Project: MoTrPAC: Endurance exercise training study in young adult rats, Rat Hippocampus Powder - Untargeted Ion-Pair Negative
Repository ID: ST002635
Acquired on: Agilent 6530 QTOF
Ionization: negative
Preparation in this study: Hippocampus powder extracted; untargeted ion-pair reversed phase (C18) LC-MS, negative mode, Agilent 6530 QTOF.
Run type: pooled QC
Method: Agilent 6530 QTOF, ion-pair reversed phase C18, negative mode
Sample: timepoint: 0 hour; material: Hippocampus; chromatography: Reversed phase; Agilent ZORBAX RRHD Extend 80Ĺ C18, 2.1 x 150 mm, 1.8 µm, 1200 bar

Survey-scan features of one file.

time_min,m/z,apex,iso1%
10.82,432.125,2.3e3,-
10.82,419.988,2.0e3,-
10.82,641.131,1.4e3,-
10.82,1050.124,1.3e3,-
10.82,712.197,1.0e3,-
10.82,667.126,9.9e2,-
10.84,1192.091,4.2e3,38
10.84,342.044,2.5e3,-
10.84,611.145,1.5e3,-
10.84,865.023,1.1e3,-
10.84,914.986,1.1e3,-
10.84,1170.108,1.1e3,-
10.84,240.052,1.1e3,-
10.86,893.003,2.7e3,36
10.86,827.056,2.1e3,-
10.86,879.967,1.2e3,-
10.86,812.208,1.1e3,-
10.86,110.025,1.0e3,-
10.87,1028.980,1.1e3,44
10.89,549.952,2.8e3,-
10.89,603.958,2.6e3,-
10.89,621.926,1.2e3,-
10.90,521.008,3.5e3,-
10.90,1078.930,3.1e3,-
10.90,1065.897,3.0e3,31
10.90,1050.939,2.3e3,56
10.90,558.900,2.2e3,-
10.90,1028.002,1.7e3,-
10.90,1049.983,1.6e3,-
10.90,790.166,1.5e3,-
10.90,1068.905,1.5e3,-
10.90,739.204,1.4e3,51
10.90,1072.924,1.4e3,-
10.90,625.941,1.4e3,-
10.90,587.980,1.3e3,-
10.90,606.929,1.2e3,-
10.90,561.909,1.0e3,-
10.92,264.953,2.4e3,-
10.92,1087.880,1.1e3,-
10.92,1071.962,1.0e3,-
